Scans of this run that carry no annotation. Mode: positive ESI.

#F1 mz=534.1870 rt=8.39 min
129.0620 / 475;
193.1023 / 621;
265.1081 / 786;
296.1664 / 999;
419.2698 / 582;
436.2214 / 436;
452.1616 / 582;
455.2439 / 514;
493.2621 / 456;
517.3118 / 466

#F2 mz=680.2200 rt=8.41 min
149.0271 / 275;
207.0669 / 999;
265.1047 / 297;
471.1778 / 399;
472.1729 / 159;
599.2531 / 144;
599.2748 / 184;
619.1824 / 358;
619.2098 / 137;
620.1840 / 256

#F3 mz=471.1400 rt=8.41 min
149.0236 / 999;
189.0549 / 890;
207.0664 / 750;
247.0958 / 155;
265.1072 / 222;
297.0394 / 803;
298.0447 / 124;
307.1153 / 158;
355.0822 / 718;
356.0884 / 129

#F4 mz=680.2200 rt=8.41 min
149.0343 / 137;
207.0675 / 999;
265.1018 / 212;
265.1128 / 174;
413.1252 / 469;
471.1682 / 334;
481.2636 / 113;
561.1283 / 146;
619.1844 / 488;
620.1773 / 209

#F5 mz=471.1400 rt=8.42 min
149.0253 / 806;
189.0514 / 453;
189.0606 / 360;
207.0652 / 658;
247.0977 / 147;
265.1127 / 170;
297.0410 / 829;
298.0391 / 131;
307.1102 / 241;
355.0825 / 999

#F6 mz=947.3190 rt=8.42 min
659.1720 / 999;
660.1785 / 414;
681.1550 / 826;
682.1377 / 65;
682.1651 / 287;
683.1492 / 25;
872.6623 / 23;
947.3231 / 108

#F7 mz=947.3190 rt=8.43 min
658.9292 / 23;
659.1741 / 999;
660.1783 / 230;
681.1584 / 564;
682.1581 / 225;
683.1716 / 31;
947.3065 / 53

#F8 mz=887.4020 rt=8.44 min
265.1045 / 13;
311.1188 / 40;
311.1344 / 30;
413.1371 / 16;
414.1416 / 12;
599.2626 / 490;
600.2594 / 103;
620.2224 / 12;
729.4017 / 15;
887.4016 / 999

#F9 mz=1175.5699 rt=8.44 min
121.0994 / 128;
599.2603 / 999;
626.2575 / 486;
774.9431 / 235;
780.1368 / 166;
847.3226 / 115;
887.3975 / 806;
889.4036 / 166;
910.3655 / 145;
995.3498 / 119

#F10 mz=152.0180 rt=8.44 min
57.9380 / 301;
58.0645 / 939;
70.9930 / 277;
77.0408 / 265;
99.0105 / 313;
100.9645 / 602;
107.0548 / 409;
122.9589 / 325;
123.0441 / 265;
124.9636 / 999

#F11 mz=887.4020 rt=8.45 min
265.1076 / 22;
311.1269 / 41;
599.2588 / 365;
599.2791 / 117;
600.2522 / 38;
600.2726 / 44;
840.3809 / 18;
845.3516 / 17;
852.2770 / 30;
887.3984 / 999

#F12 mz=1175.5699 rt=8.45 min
164.9249 / 208;
599.2689 / 999;
628.2375 / 208;
887.3961 / 379;
887.4471 / 360;
981.1165 / 331;
1035.4282 / 208;
1090.0591 / 325;
1155.4064 / 219;
1167.1134 / 219

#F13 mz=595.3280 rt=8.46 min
89.0558 / 222;
91.0554 / 224;
105.0691 / 479;
121.0639 / 999;
131.0820 / 212;
133.0795 / 175;
133.0879 / 394;
225.1285 / 185;
225.1407 / 193;
371.1919 / 182

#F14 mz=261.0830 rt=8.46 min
103.0509 / 103;
109.0717 / 98;
113.0255 / 127;
121.0350 / 127;
131.0454 / 111;
131.0511 / 221;
173.0246 / 162;
229.0873 / 999;
230.0912 / 156;
247.1346 / 123

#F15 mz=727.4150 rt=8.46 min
105.0722 / 999;
131.0748 / 225;
133.0948 / 173;
175.1097 / 225;
225.1257 / 362;
225.1362 / 177;
269.1599 / 271;
270.1622 / 205;
311.1300 / 151;
374.2362 / 208

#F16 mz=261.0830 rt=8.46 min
79.0538 / 83;
91.0592 / 109;
103.0550 / 366;
116.0629 / 189;
117.0672 / 134;
173.0992 / 106;
179.0316 / 88;
179.0412 / 82;
229.0852 / 999;
233.1195 / 102

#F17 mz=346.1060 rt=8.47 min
137.9893 / 124;
149.1325 / 97;
159.1171 / 124;
161.1291 / 145;
222.1338 / 214;
247.1086 / 999;
254.0533 / 109;
318.1916 / 90;
328.1989 / 100;
329.1874 / 727

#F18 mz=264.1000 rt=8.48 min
118.0733 / 240;
120.0872 / 196;
120.0981 / 252;
149.0233 / 999;
204.1118 / 196;
207.0604 / 199;
208.1228 / 256;
234.1236 / 187;
235.1546 / 196;
249.1482 / 185

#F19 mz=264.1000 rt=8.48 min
106.0764 / 174;
120.0905 / 179;
132.0941 / 210;
137.1040 / 150;
143.0859 / 287;
145.1011 / 258;
149.0254 / 999;
176.1174 / 192;
185.0957 / 187;
249.1536 / 218

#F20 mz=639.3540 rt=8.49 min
89.0600 / 62;
105.0733 / 171;
121.0619 / 107;
121.0686 / 101;
133.0844 / 68;
147.0781 / 72;
149.0947 / 76;
311.1288 / 545;
599.2655 / 999;
639.3636 / 115

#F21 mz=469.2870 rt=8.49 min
136.9264 / 99;
259.1138 / 192;
261.1268 / 23;
305.1105 / 999;
306.1082 / 98;
306.1229 / 65;
306.1329 / 29;
429.1843 / 30;
429.2110 / 54

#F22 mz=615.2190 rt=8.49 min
115.0817 / 92;
117.0885 / 248;
175.1313 / 131;
207.0597 / 121;
233.1856 / 116;
311.1293 / 141;
327.0984 / 999;
327.1185 / 135;
328.1008 / 136;
328.1129 / 101

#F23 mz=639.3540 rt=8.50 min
89.0605 / 106;
105.0699 / 83;
121.0642 / 102;
133.0872 / 234;
147.0841 / 78;
311.1170 / 170;
311.1319 / 352;
599.2642 / 999;
600.2883 / 76;
639.3537 / 77

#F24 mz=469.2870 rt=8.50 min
136.9149 / 31;
136.9231 / 74;
259.1163 / 57;
305.1077 / 999;
305.1199 / 286;
306.1076 / 71;
306.1214 / 39;
306.1349 / 45;
324.1210 / 25;
429.1874 / 56

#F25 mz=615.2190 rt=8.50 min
59.0500 / 211;
117.0906 / 686;
157.0530 / 114;
175.1302 / 234;
291.2169 / 201;
311.1284 / 193;
327.0993 / 999;
327.1140 / 213;
328.1081 / 124;
375.1371 / 119

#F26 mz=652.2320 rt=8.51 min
133.0858 / 707;
193.0572 / 631;
223.1401 / 631;
330.0970 / 692;
350.1637 / 569;
411.1009 / 599;
467.1432 / 999;
623.3130 / 891;
635.1851 / 615;
646.1024 / 661

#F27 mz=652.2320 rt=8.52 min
163.1145 / 273;
207.0768 / 260;
360.1502 / 739;
360.2899 / 539;
395.0784 / 230;
451.3087 / 285;
502.9895 / 260;
576.2140 / 248;
590.3531 / 254;
652.2354 / 999

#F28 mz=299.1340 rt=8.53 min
137.0594 / 503;
197.0923 / 770;
227.0764 / 999;
228.0692 / 351;
243.1011 / 784;
248.9882 / 452;
265.0203 / 403;
269.1102 / 358;
281.0594 / 758;
282.0564 / 382

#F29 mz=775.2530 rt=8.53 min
153.1003 / 27;
207.0698 / 48;
395.1844 / 22;
483.1661 / 53;
591.1145 / 26;
600.2894 / 20;
632.3287 / 30;
661.3453 / 22;
712.4144 / 25;
775.2583 / 999

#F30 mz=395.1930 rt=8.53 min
83.0941 / 516;
86.0280 / 558;
142.9479 / 333;
202.0962 / 849;
338.1577 / 724;
339.1475 / 341;
339.1637 / 999;
348.1575 / 674;
360.1349 / 333;
380.1945 / 366

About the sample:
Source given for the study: cover crops
Preparation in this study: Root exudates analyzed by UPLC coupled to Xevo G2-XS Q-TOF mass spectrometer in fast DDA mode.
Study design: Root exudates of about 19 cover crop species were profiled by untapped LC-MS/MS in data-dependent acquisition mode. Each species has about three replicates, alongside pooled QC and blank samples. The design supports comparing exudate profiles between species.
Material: root exudate
Project: CoverCrop RootExudates LCMS/MS DDA
Accession: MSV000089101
